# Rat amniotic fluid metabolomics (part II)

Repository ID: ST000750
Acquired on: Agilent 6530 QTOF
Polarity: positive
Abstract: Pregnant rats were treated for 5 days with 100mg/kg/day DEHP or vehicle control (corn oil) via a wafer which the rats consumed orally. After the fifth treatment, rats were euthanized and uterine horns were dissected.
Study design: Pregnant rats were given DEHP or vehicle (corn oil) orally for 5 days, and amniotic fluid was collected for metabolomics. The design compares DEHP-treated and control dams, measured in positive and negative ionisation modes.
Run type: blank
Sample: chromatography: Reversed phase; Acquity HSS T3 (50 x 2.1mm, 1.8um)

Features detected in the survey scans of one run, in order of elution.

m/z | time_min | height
741.550 | 23.37 | 5.3e3
488.336 | 23.37 | 4.9e3
860.559 | 23.37 | 3.5e3
173.961 | 23.38 | 3.9e3
880.542 | 23.38 | 3.9e3
428.754 | 23.38 | 3.8e3
440.762 | 23.38 | 3.4e3
888.542 | 23.38 | 3.4e3
804.553 | 23.39 | 1.2e4
579.464 | 23.39 | 6.9e3
127.956 | 23.39 | 5.7e3
185.989 | 23.39 | 5.3e3
828.558 | 23.39 | 4.6e3
865.599 | 23.39 | 4.5e3
188.978 | 23.39 | 4.5e3
410.760 | 23.39 | 4.3e3
147.953 | 23.39 | 4.1e3
590.441 | 23.39 | 3.6e3
572.408 | 23.40 | 6.2e3
503.380 | 23.40 | 5.3e3
633.410 | 23.40 | 4.4e3
721.187 | 23.40 | 3.6e3
441.299 | 23.41 | 1.0e4
683.509 | 23.41 | 8.0e3
553.424 | 23.41 | 4.9e3
661.528 | 23.42 | 2.6e4
350.242 | 23.42 | 1.3e4
365.248 | 23.42 | 4.0e3
691.535 | 23.43 | 5.2e3
453.333 | 23.43 | 5.1e3
860.603 | 23.44 | 7.2e3
449.781 | 23.44 | 6.9e3
836.571 | 23.44 | 4.7e3
587.395 | 23.44 | 4.2e3
279.231 | 23.44 | 3.7e3
882.590 | 23.45 | 2.3e4
457.365 | 23.45 | 7.6e3
699.541 | 23.45 | 6.7e3
577.481 | 23.45 | 5.3e3
185.109 | 23.45 | 4.5e3
158.012 | 23.45 | 4.3e3
587.390 | 23.45 | 4.2e3
347.294 | 23.45 | 3.9e3
115.958 | 23.45 | 3.7e3
862.564 | 23.45 | 3.6e3
629.463 | 23.46 | 1.3e4
654.472 | 23.46 | 4.9e3
169.986 | 23.46 | 4.3e3
144.976 | 23.46 | 4.3e3
722.521 | 23.46 | 4.1e3
193.124 | 23.46 | 3.7e3
182.976 | 23.46 | 3.6e3
615.435 | 23.46 | 1.5e4
116.986 | 23.46 | 1.0e4
433.286 | 23.46 | 4.2e3
473.357 | 23.46 | 4.1e3
602.477 | 23.46 | 3.5e3
423.766 | 23.46 | 3.5e3
806.566 | 23.47 | 1.5e4
830.564 | 23.47 | 1.0e4
677.479 | 23.48 | 7.0e3
129.979 | 23.48 | 6.1e3
633.855 | 23.48 | 5.1e3
736.534 | 23.48 | 4.2e3
467.103 | 23.49 | 1.1e4
694.522 | 23.49 | 9.3e3
142.991 | 23.49 | 9.1e3
176.953 | 23.49 | 5.3e3
673.505 | 23.49 | 4.2e3
214.917 | 23.49 | 3.7e3
369.248 | 23.49 | 3.5e3
568.428 | 23.50 | 2.0e4
840.572 | 23.50 | 1.9e4
695.570 | 23.50 | 1.7e4
101.965 | 23.50 | 1.0e4
653.470 | 23.50 | 9.9e3
818.588 | 23.50 | 8.9e3
98.962 | 23.50 | 5.0e3
671.483 | 23.50 | 4.3e3
721.529 | 23.50 | 3.8e3
188.918 | 23.50 | 3.6e3
702.505 | 23.50 | 3.6e3
140.995 | 23.51 | 2.2e4
724.497 | 23.51 | 4.4e3
167.013 | 23.51 | 1.7e4
479.372 | 23.51 | 1.0e4
679.491 | 23.51 | 8.5e3
174.957 | 23.51 | 7.5e3
589.415 | 23.51 | 5.2e3
651.445 | 23.51 | 3.9e3
709.525 | 23.52 | 9.8e3
687.542 | 23.52 | 9.6e3
363.250 | 23.52 | 8.8e3
461.360 | 23.52 | 7.8e3
717.549 | 23.52 | 7.4e3
378.253 | 23.52 | 7.4e3
739.534 | 23.52 | 6.5e3
302.703 | 23.52 | 3.8e3
445.367 | 23.53 | 2.4e4
421.772 | 23.53 | 1.3e4
271.680 | 23.53 | 8.2e3
566.444 | 23.53 | 7.4e3
947.728 | 23.53 | 6.3e3
886.547 | 23.53 | 5.6e3
882.541 | 23.53 | 5.5e3
588.432 | 23.53 | 5.5e3
856.579 | 23.53 | 5.0e3
651.956 | 23.53 | 4.1e3
422.765 | 23.53 | 3.9e3
135.926 | 23.53 | 3.5e3
784.583 | 23.54 | 1.7e4
804.578 | 23.54 | 1.6e4
127.956 | 23.54 | 6.1e3
411.768 | 23.54 | 6.1e3
892.561 | 23.54 | 6.0e3
805.566 | 23.54 | 5.8e3
506.359 | 23.54 | 5.6e3
822.066 | 23.54 | 4.4e3
251.167 | 23.54 | 4.3e3
810.596 | 23.55 | 6.7e3
133.930 | 23.55 | 4.8e3
467.351 | 23.55 | 4.2e3
832.580 | 23.56 | 1.9e4
808.581 | 23.56 | 9.9e3
424.775 | 23.56 | 5.6e3
187.983 | 23.56 | 3.7e3
585.414 | 23.56 | 3.6e3
126.989 | 23.56 | 1.1e4
615.461 | 23.56 | 6.9e3
340.357 | 23.56 | 6.5e3
362.339 | 23.56 | 5.6e3
315.714 | 23.56 | 4.5e3
720.543 | 23.56 | 3.8e3
139.987 | 23.56 | 3.8e3
888.566 | 23.56 | 3.7e3
842.583 | 23.56 | 3.5e3
827.595 | 23.57 | 1.1e4
444.773 | 23.57 | 9.9e3
614.452 | 23.57 | 9.2e3
592.469 | 23.57 | 8.8e3
852.589 | 23.57 | 4.4e3
433.773 | 23.58 | 4.5e3
513.399 | 23.59 | 3.5e3
387.748 | 23.60 | 1.3e4
770.038 | 23.60 | 8.5e3
475.995 | 23.60 | 6.6e3
359.246 | 23.60 | 6.1e3
778.495 | 23.60 | 3.4e3
759.497 | 23.61 | 2.2e4
366.237 | 23.61 | 1.7e4
728.513 | 23.61 | 1.2e4
703.501 | 23.61 | 9.3e3
367.235 | 23.61 | 8.6e3
777.475 | 23.61 | 5.5e3
771.507 | 23.61 | 5.2e3
759.996 | 23.61 | 5.0e3
713.500 | 23.61 | 4.1e3
385.747 | 23.61 | 4.0e3
782.040 | 23.61 | 3.4e3
716.174 | 23.61 | 3.4e3
762.517 | 23.61 | 3.4e3
399.226 | 23.61 | 1.3e4
770.525 | 23.61 | 1.1e4
749.500 | 23.61 | 4.2e3
755.489 | 23.61 | 4.0e3
765.514 | 23.62 | 6.3e3
774.513 | 23.63 | 6.5e3
752.519 | 23.63 | 5.5e3
748.540 | 23.63 | 3.5e3
806.564 | 23.64 | 9.9e3
388.355 | 23.64 | 7.3e3
864.571 | 23.64 | 7.2e3
366.373 | 23.64 | 5.1e3
830.571 | 23.64 | 4.6e3
185.109 | 23.64 | 3.9e3
453.332 | 23.64 | 3.8e3
858.593 | 23.64 | 3.6e3
599.464 | 23.65 | 8.1e3
750.506 | 23.65 | 7.6e3
655.490 | 23.65 | 6.4e3
866.582 | 23.65 | 4.9e3
615.449 | 23.65 | 3.6e3
874.592 | 23.66 | 2.4e4
432.774 | 23.66 | 1.8e4
700.494 | 23.66 | 1.7e4
679.502 | 23.66 | 9.4e3
822.560 | 23.66 | 7.5e3
601.480 | 23.66 | 7.4e3
630.450 | 23.66 | 7.2e3
834.593 | 23.66 | 6.2e3
445.781 | 23.66 | 6.1e3
608.464 | 23.66 | 5.2e3
844.565 | 23.66 | 4.2e3
631.476 | 23.66 | 4.2e3
434.777 | 23.66 | 3.4e3
433.781 | 23.66 | 1.4e4
829.590 | 23.67 | 8.0e3
707.530 | 23.67 | 6.2e3
792.537 | 23.67 | 3.9e3
783.046 | 23.68 | 6.3e3
